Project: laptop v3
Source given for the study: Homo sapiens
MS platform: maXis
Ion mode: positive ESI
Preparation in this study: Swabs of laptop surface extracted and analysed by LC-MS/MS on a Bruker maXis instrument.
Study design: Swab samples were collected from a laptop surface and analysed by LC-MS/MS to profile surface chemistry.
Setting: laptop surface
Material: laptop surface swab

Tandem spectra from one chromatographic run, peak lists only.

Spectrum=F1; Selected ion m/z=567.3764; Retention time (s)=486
99.044:8%
115.080:9%
158.964:26%
226.948:21%
245.258:10%
301.205:9%
315.155:12%
362.927:18%
415.278:14%
429.293:11%
474.901:9%
481.812:9%
527.272:12%
531.360:14%
544.892:12%
545.383:8%
563.961:8%
564.433:11%
564.500:11%
565.405:25%
565.437:21%
567.378:100%

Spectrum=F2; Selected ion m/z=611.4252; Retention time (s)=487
609.457:1%
611.425:100%

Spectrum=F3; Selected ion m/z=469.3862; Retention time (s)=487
75.974:3%
158.957:4%
167.905:4%
204.973:3%
213.937:4%
224.930:3%
226.217:3%
241.128:4%
242.204:3%
250.270:3%
265.964:3%
295.778:3%
297.147:3%
339.958:3%
360.332:4%
363.097:3%
365.135:3%
415.676:3%
439.699:3%
467.381:4%
467.749:3%
469.388:100%

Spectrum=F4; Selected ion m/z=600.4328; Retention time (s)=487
115.114:38%
158.967:44%
173.153:95%
174.157:37%
214.156:100%
231.194:63%
233.145:32%
233.175:32%
255.157:39%
289.125:36%
289.247:43%
311.216:80%
316.156:33%
317.175:82%
345.202:70%
387.274:40%
430.274:66%
485.336:38%
504.367:44%
544.377:68%
598.429:64%
598.463:36%

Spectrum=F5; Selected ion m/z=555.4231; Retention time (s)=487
53.076:7%
65.936:5%
135.094:5%
150.137:5%
218.925:6%
275.122:6%
299.308:5%
303.158:5%
351.364:6%
367.350:5%
369.755:6%
383.259:5%
417.332:5%
454.074:5%
524.350:6%
525.370:6%
552.366:7%
552.863:5%
553.392:8%
553.440:8%
553.879:14%
555.424:100%

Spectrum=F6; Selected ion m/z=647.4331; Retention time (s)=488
226.952:5%
346.187:5%
347.244:5%
361.194:4%
389.243:5%
393.230:4%
403.228:5%
531.374:4%
577.395:5%
586.232:4%
611.424:85%
611.926:68%
612.018:4%
612.426:42%
612.934:15%
613.425:6%
643.459:4%
644.459:6%
644.501:4%
645.466:25%
645.930:5%
647.438:100%

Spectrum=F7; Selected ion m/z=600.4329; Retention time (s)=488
115.111:73%
117.090:57%
173.153:100%
214.159:43%
231.194:40%
232.200:28%
233.176:30%
243.173:24%
255.155:25%
311.219:33%
317.175:63%
333.159:34%
345.207:94%
371.239:32%
387.268:27%
429.285:40%
485.347:30%
487.326:25%
503.353:29%
543.389:45%
597.432:42%
598.420:31%

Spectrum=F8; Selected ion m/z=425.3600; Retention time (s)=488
115.059:10%
123.080:13%
131.087:11%
145.105:11%
147.119:13%
153.090:13%
157.101:12%
175.110:16%
183.118:11%
187.117:12%
197.134:10%
201.156:25%
215.184:11%
221.223:10%
249.221:13%
257.191:12%
281.231:11%
327.312:12%
381.210:10%
411.356:21%
423.186:12%
425.363:100%

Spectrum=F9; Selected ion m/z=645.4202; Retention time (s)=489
361.199:4%
443.301:4%
610.415:3%
610.910:3%
611.221:3%
611.425:100%
611.926:73%
612.427:36%
612.929:10%
613.346:3%
613.435:5%
622.909:4%
642.463:8%
642.915:3%
643.461:12%
643.749:4%

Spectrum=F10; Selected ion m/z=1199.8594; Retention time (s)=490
158.961:2%
189.050:1%
200.953:1%
216.929:1%
226.951:2%
265.968:1%
294.937:1%
301.072:1%
430.916:1%
437.263:1%
461.213:1%
496.919:1%
605.439:1%
657.402:1%
709.004:1%
710.408:1%
756.918:1%
1195.831:1%
1196.302:1%
1197.197:1%
1197.841:3%
1199.859:100%

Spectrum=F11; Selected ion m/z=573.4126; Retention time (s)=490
151.114:4%
315.154:5%
317.173:100%
318.174:20%
319.178:5%
571.381:5%
571.446:6%
573.413:23%

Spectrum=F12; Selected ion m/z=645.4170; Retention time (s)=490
610.427:6%
610.910:3%
611.425:100%
611.927:91%
612.427:35%
612.929:9%
613.432:3%
642.456:5%
643.460:11%

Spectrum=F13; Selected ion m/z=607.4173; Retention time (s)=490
139.075:27%
153.088:34%
155.066:24%
196.141:16%
228.131:32%
329.195:16%
445.275:20%
447.294:20%
505.328:17%
601.441:17%
604.423:25%
605.433:33%
607.416:100%

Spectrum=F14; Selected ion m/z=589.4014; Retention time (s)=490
129.998:3%
175.132:4%
209.108:3%
228.153:3%
291.220:5%
304.161:4%
305.171:5%
317.163:3%
318.941:3%
329.252:3%
335.222:5%
428.323:3%
487.180:3%
489.355:5%
517.356:3%
533.928:3%
539.369:3%
555.715:3%
586.415:3%
587.406:8%
587.426:9%
589.404:100%

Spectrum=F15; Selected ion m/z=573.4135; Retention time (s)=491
315.155:6%
317.173:100%
318.177:18%
319.179:8%
571.403:4%
571.454:8%
573.411:16%

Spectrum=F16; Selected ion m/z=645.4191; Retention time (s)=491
317.166:3%
610.415:6%
610.919:4%
611.425:100%
611.926:79%
612.428:37%
612.929:10%
613.433:4%
643.471:23%

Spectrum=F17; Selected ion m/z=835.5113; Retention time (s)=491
155.072:4%
155.858:4%
226.947:11%
265.961:5%
277.132:5%
351.229:4%
430.914:8%
566.888:6%
611.922:10%
636.075:4%
763.495:5%
801.509:4%
831.594:11%
832.020:4%
832.470:5%
832.568:13%
833.023:9%
833.558:19%
833.663:6%
833.868:5%
833.992:5%
835.509:100%

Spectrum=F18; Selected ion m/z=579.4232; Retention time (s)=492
151.038:11%
181.906:11%
187.029:10%
204.145:14%
214.092:12%
229.101:10%
231.131:10%
233.117:13%
233.975:11%
246.144:10%
267.173:11%
297.048:10%
315.164:12%
319.199:10%
320.199:13%
321.194:11%
430.779:12%
441.314:18%
467.284:10%
576.438:20%
577.410:35%
579.425:100%

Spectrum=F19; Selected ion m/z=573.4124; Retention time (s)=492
105.070:3%
261.151:4%
317.172:100%
318.177:23%
319.185:7%
320.187:4%
361.212:3%
571.450:13%
573.413:18%

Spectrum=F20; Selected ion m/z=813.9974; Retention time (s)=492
245.153:5%
265.965:6%
366.133:4%
377.204:4%
410.276:4%
471.339:6%
611.428:6%
639.167:4%
680.434:5%
747.600:5%
789.193:4%
796.231:5%
810.534:5%
810.594:4%
811.033:7%
811.362:7%
811.538:9%
811.586:6%
811.670:6%
812.002:5%
812.024:7%
813.999:100%

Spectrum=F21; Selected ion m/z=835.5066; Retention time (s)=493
183.099:19%
197.073:20%
207.157:17%
226.953:27%
294.941:19%
333.194:23%
359.253:18%
362.922:32%
365.136:21%
430.917:49%
498.911:46%
503.367:17%
517.383:22%
566.886:24%
611.433:21%
634.886:25%
806.454:18%
831.574:53%
832.589:59%
833.380:26%
833.563:100%
835.518:81%

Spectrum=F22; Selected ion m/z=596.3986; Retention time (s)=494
173.152:7%
214.158:4%
231.192:5%
317.170:26%
317.225:4%
318.178:7%
343.193:4%
369.260:3%
446.315:3%
544.384:5%
573.407:9%
573.903:6%
573.946:5%
574.409:4%
574.907:4%
580.621:3%
582.957:3%
589.640:3%
593.432:4%
594.280:3%
594.427:6%
596.399:100%

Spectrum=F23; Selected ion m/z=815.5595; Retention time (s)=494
227.958:3%
249.151:3%
340.185:3%
365.136:4%
465.231:3%
573.412:4%
679.579:3%
747.562:4%
778.521:4%
779.012:5%
779.511:4%
779.558:4%
780.042:5%
811.477:4%
811.542:4%
811.587:3%
812.530:5%
812.572:6%
813.033:4%
813.499:31%
813.997:34%
815.556:100%

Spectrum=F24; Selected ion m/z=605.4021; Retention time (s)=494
129.984:19%
130.100:16%
136.071:15%
158.964:23%
225.075:29%
226.950:20%
251.129:16%
258.148:15%
266.968:20%
319.169:20%
321.128:15%
321.163:27%
331.183:17%
545.379:28%
545.415:14%
545.427:21%
546.399:20%
557.412:14%
575.381:18%
602.460:23%
603.425:39%
605.408:100%

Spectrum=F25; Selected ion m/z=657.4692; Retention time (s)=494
197.118:11%
203.929:12%
211.095:23%
233.079:11%
261.139:11%
271.149:13%
307.178:15%
329.192:12%
377.222:19%
379.209:10%
400.219:11%
401.229:48%
402.243:18%
403.223:12%
554.360:11%
584.411:11%
633.739:11%
641.473:12%
653.494:11%
655.925:24%
655.946:16%
657.473:100%

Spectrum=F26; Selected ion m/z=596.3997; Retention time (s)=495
109.103:3%
161.133:3%
167.115:4%
186.144:3%
189.121:3%
213.123:3%
226.951:3%
277.180:5%
317.173:14%
341.181:4%
438.236:3%
445.333:3%
453.308:3%
545.900:3%
553.388:4%
571.708:3%
573.397:6%
573.897:7%
574.410:3%
593.441:3%
594.449:5%
596.399:100%

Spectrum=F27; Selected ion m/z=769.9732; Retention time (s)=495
133.090:5%
167.120:4%
226.952:29%
294.939:5%
362.928:9%
365.136:6%
430.920:7%
566.894:5%
603.386:4%
633.427:5%
648.432:5%
660.979:5%
701.502:5%
753.268:5%
757.487:6%
766.493:12%
766.867:5%
767.002:7%
767.184:4%
767.523:13%
767.764:6%
769.970:100%

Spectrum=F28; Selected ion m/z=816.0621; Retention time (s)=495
226.952:4%
522.735:3%
557.451:3%
573.411:6%
574.417:5%
658.517:7%
679.487:3%
778.034:3%
781.443:3%
781.560:3%
784.454:3%
787.051:3%
788.000:3%
792.433:3%
812.531:7%
813.198:5%
813.503:11%
813.563:14%
813.999:6%
814.044:4%
814.548:23%
816.067:100%

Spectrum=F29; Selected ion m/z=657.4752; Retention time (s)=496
147.042:26%
233.076:18%
267.215:17%
292.919:17%
331.185:24%
375.217:23%
377.244:19%
380.248:23%
399.214:21%
401.233:76%
402.231:25%
403.222:20%
403.250:23%
405.227:23%
521.411:17%
595.882:21%
614.392:18%
634.409:29%
634.748:36%
654.430:22%
655.441:39%
657.479:100%

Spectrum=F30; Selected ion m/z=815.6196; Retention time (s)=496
142.939:1%
158.969:2%
224.110:1%
225.070:1%
226.950:3%
260.133:1%
265.969:1%
310.919:1%
347.179:1%
363.184:2%
371.259:1%
389.238:2%
485.284:2%
531.338:2%
633.104:2%
699.836:2%
778.535:2%
779.021:2%
811.588:2%
813.555:4%
813.681:2%
815.618:100%

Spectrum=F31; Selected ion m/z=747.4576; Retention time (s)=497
131.994:6%
214.155:6%
220.098:5%
226.953:5%
365.140:5%
397.362:5%
475.275:6%
489.288:7%
498.702:5%
679.560:9%
681.467:6%
704.985:5%
709.388:6%
723.142:5%
743.514:13%
744.328:6%
744.512:14%
744.842:10%
744.991:11%
745.192:8%
745.533:29%
747.455:100%

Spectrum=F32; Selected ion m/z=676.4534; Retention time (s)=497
279.164:6%
319.235:6%
333.202:7%
377.229:6%
379.255:7%
379.299:6%
417.226:16%
419.235:8%
442.706:6%
637.489:6%
640.445:41%
640.945:30%
641.443:15%
641.948:10%
642.418:7%
673.463:67%
673.773:8%
673.956:6%
674.167:6%
674.392:6%
674.469:26%
676.456:100%

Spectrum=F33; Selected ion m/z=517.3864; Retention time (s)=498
106.999:4%
133.103:4%
167.060:3%
210.787:4%
231.097:8%
233.114:100%
233.200:3%
234.119:12%
235.131:13%
236.129:4%
261.148:4%
263.158:6%
310.102:3%
372.206:3%
400.213:4%
417.319:3%
512.586:3%
514.357:4%
515.366:6%
515.842:4%
517.388:20%

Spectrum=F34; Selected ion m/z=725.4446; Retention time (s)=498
258.903:5%
318.212:5%
390.329:6%
445.274:5%
448.279:6%
484.405:5%
552.372:6%
640.458:8%
640.939:12%
657.474:6%
661.431:6%
685.432:8%
687.497:7%
693.459:5%
717.852:5%
721.486:9%
721.532:13%
722.488:7%
722.964:9%
723.485:12%
723.517:11%
725.443:100%

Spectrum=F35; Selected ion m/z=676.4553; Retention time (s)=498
158.961:6%
337.100:5%
417.223:26%
419.234:9%
461.264:4%
532.359:5%
535.399:6%
607.411:5%
639.435:8%
640.444:64%
640.944:61%
641.447:35%
641.952:11%
654.130:4%
654.771:5%
661.464:5%
673.466:29%
673.944:5%
674.407:5%
674.467:31%
674.520:30%
676.452:100%

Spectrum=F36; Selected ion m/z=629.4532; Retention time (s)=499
158.967:70%
173.155:65%
185.130:45%
214.156:96%
231.195:62%
236.103:52%
331.795:45%
345.196:79%
371.252:50%
372.238:56%
411.256:47%
429.272:74%
453.439:41%
465.324:46%
487.314:66%
491.384:45%
625.929:70%
626.450:94%
626.511:45%
626.964:70%
627.457:87%
627.484:100%

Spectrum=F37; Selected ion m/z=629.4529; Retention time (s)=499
115.110:28%
118.971:15%
173.154:93%
214.153:64%
231.190:21%
307.189:15%
313.276:18%
333.158:16%
345.203:100%
346.213:25%
347.275:26%
369.257:16%
375.220:15%
387.263:27%
429.281:19%
485.335:17%
487.309:29%
564.383:16%
625.914:21%
627.149:23%
627.308:16%
627.459:98%

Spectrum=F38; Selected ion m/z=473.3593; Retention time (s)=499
129.989:9%
160.966:13%
177.097:11%
205.007:8%
229.094:7%
249.098:11%
271.985:10%
285.227:12%
336.199:14%
370.267:12%
404.217:5%
417.250:11%
444.783:7%
456.306:9%
471.339:26%
473.359:100%

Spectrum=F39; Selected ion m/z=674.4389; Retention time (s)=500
226.951:7%
268.956:3%
315.158:3%
317.172:4%
417.226:6%
611.437:3%
633.034:3%
639.435:7%
639.939:4%
640.284:3%
640.444:100%
640.535:3%
640.945:77%
641.444:36%
641.946:10%
654.425:3%
671.483:8%
672.456:5%
672.488:5%

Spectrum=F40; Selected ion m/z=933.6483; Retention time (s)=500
77.043:5%
226.951:12%
233.128:5%
249.076:5%
275.159:6%
435.260:5%
449.249:7%
517.375:5%
620.365:6%
665.270:5%
675.412:5%
735.559:5%
846.602:5%
864.117:5%
872.604:6%
904.570:5%
929.650:10%
930.662:12%
931.615:10%
931.660:15%
932.092:8%
933.645:100%

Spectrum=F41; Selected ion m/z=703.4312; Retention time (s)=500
158.966:22%
207.108:12%
226.952:44%
265.963:17%
317.167:14%
362.927:17%
417.219:26%
419.244:27%
430.912:13%
457.323:12%
565.848:13%
625.477:12%
640.456:27%
640.934:15%
684.424:16%
699.484:25%
700.131:12%
700.479:66%
700.805:14%
701.094:12%
701.493:98%
703.435:100%

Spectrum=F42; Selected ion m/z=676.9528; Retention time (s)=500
365.132:5%
417.226:7%
418.235:4%
535.398:4%
639.435:3%
639.943:4%
640.444:100%
640.635:4%
640.946:87%
641.447:33%
641.945:12%
642.461:6%
673.466:17%
673.515:13%
674.466:20%
675.097:3%
676.956:31%

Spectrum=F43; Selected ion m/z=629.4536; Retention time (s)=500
115.111:43%
173.152:100%
174.157:15%
185.134:36%
231.192:47%
243.177:16%
289.236:21%
311.223:36%
345.204:32%
347.223:13%
371.239:20%
389.241:21%
429.281:16%
430.287:16%
485.335:17%
487.325:14%
543.378:20%
563.429:18%
592.860:17%
599.390:16%
626.935:17%
627.466:31%

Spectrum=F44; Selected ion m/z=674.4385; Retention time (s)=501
639.443:5%
640.443:100%
640.946:64%
641.448:39%
641.946:10%
642.447:4%
671.459:4%
671.468:4%
672.433:3%
672.499:3%

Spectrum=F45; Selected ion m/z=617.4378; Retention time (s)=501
97.892:3%
150.999:4%
263.150:3%
315.158:6%
317.171:3%
331.151:6%
332.160:4%
333.165:22%
334.167:9%
335.180:3%
361.225:5%
362.182:3%
527.404:7%
548.886:3%
569.833:3%
573.398:6%
574.391:5%
613.710:3%
614.437:4%
615.423:6%
615.471:4%
617.439:100%

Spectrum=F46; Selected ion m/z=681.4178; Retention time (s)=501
179.010:9%
337.105:12%
365.138:12%
389.320:9%
443.936:9%
548.350:9%
617.451:10%
621.400:9%
640.453:24%
640.946:18%
644.426:9%
644.982:12%
652.254:11%
656.746:9%
677.470:21%
677.966:9%
678.452:18%
678.465:25%
679.465:38%
679.517:36%
679.584:10%
681.418:100%

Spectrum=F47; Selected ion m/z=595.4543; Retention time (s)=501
129.018:8%
149.128:7%
158.982:7%
167.150:7%
173.050:7%
183.101:10%
211.090:12%
226.965:9%
255.158:12%
256.165:9%
271.139:7%
300.116:8%
315.157:15%
317.167:8%
318.166:8%
341.224:9%
438.785:9%
457.377:8%
559.368:9%
571.372:8%
593.425:25%
595.450:100%

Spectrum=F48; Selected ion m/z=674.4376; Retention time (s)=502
417.226:3%
640.445:100%
640.946:81%
641.447:32%
641.951:13%
671.476:4%

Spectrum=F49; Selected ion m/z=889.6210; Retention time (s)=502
226.948:3%
241.196:3%
261.101:3%
267.159:3%
353.207:3%
389.195:3%
523.370:3%
545.376:3%
594.440:3%
603.353:3%
631.402:6%
645.441:3%
689.447:7%
695.434:3%
844.057:3%
859.527:3%
885.077:3%
885.611:3%
887.623:8%
887.630:9%
888.121:3%
889.620:100%

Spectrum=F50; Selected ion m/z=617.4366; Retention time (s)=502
161.150:6%
206.102:5%
243.131:11%
259.168:5%
331.154:10%
333.169:27%
334.164:13%
335.170:8%
359.200:5%
361.235:6%
362.201:7%
411.340:5%
574.385:7%
582.414:5%
584.379:5%
587.421:5%
614.110:6%
614.408:7%
614.453:5%
614.740:5%
615.425:12%
617.438:100%

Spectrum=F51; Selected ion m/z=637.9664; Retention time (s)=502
211.092:100%
226.949:64%
633.005:64%

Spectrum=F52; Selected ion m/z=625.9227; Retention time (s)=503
115.112:14%
173.154:59%
185.135:19%
214.155:15%
231.198:13%
233.173:9%
243.178:10%
289.235:19%
345.212:13%
347.219:11%
369.263:10%
371.241:14%
427.295:10%
429.284:10%
485.343:10%
503.356:12%
602.415:15%
623.395:10%
623.488:10%
624.082:15%
624.417:12%
625.922:100%

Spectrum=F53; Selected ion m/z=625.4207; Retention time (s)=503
115.111:9%
173.152:17%
185.144:5%
214.154:9%
226.951:6%
231.199:6%
289.242:5%
369.266:9%
371.240:7%
427.299:4%
445.305:4%
487.323:5%
543.373:5%
561.415:4%
589.388:4%
601.425:4%
602.417:9%
602.914:5%
623.441:8%
623.468:4%
623.484:7%
625.422:100%

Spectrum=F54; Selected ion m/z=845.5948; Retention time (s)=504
144.079:3%
163.075:2%
205.081:2%
226.948:3%
227.121:3%
253.112:2%
319.174:2%
325.167:3%
379.209:2%
463.271:2%
485.293:3%
545.409:3%
586.344:3%
645.421:7%
703.471:4%
728.478:2%
814.544:2%
842.578:3%
843.592:6%
844.039:3%
844.087:3%
845.592:100%

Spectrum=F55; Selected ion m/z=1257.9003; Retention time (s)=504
158.966:9%
282.323:4%
294.938:5%
310.915:4%
324.038:4%
406.928:4%
445.958:4%
453.901:4%
457.296:4%
469.931:6%
476.199:4%
477.280:4%
512.978:4%
542.138:5%
641.471:6%
641.946:6%
800.437:5%
875.638:5%
984.598:4%
1171.094:7%
1253.832:12%
1257.904:100%

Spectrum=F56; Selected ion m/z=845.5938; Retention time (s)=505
129.993:7%
161.058:4%
221.161:4%
226.956:5%
240.191:4%
287.152:4%
291.220:4%
318.145:4%
395.232:4%
455.241:4%
586.367:4%
587.358:4%
645.425:6%
646.422:5%
807.562:5%
808.540:4%
809.057:5%
842.587:5%
843.265:4%
843.573:9%
844.070:6%
845.594:100%

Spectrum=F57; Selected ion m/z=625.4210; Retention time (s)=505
115.111:3%
173.153:19%
185.132:9%
214.155:6%
231.198:8%
243.169:3%
289.239:5%
301.179:4%
313.198:4%
387.278:4%
427.299:4%
429.285:7%
487.322:5%
557.414:3%
561.432:4%
602.413:8%
603.881:3%
622.432:5%
622.489:5%
623.425:5%
623.471:10%
625.421:100%

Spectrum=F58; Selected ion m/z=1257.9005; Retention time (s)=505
144.853:6%
226.956:6%
235.120:4%
368.219:5%
401.982:4%
430.922:8%
446.959:5%
469.910:5%
566.894:5%
615.422:4%
641.483:5%
666.348:5%
687.445:5%
729.509:5%
793.575:5%
798.568:4%
853.083:5%
868.808:5%
1072.499:5%
1243.625:6%
1255.343:4%
1257.891:100%

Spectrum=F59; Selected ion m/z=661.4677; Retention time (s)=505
109.101:22%
210.138:11%
233.078:25%
252.875:11%
263.131:11%
319.192:16%
323.173:11%
375.216:11%
377.232:15%
403.242:12%
405.219:20%
420.254:11%
467.362:15%
489.359:15%
567.884:11%
625.420:14%
625.928:20%
657.458:14%
658.481:13%
659.455:20%
659.498:51%
661.468:100%

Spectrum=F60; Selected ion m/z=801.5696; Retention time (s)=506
164.067:2%
177.087:2%
226.952:2%
260.239:2%
317.170:3%
361.195:2%
365.132:2%
366.146:3%
431.276:2%
503.264:2%
517.278:2%
547.360:2%
601.391:7%
645.468:2%
698.492:2%
798.433:2%
798.884:2%
799.477:3%
799.535:4%
799.542:2%
799.574:5%
801.571:100%
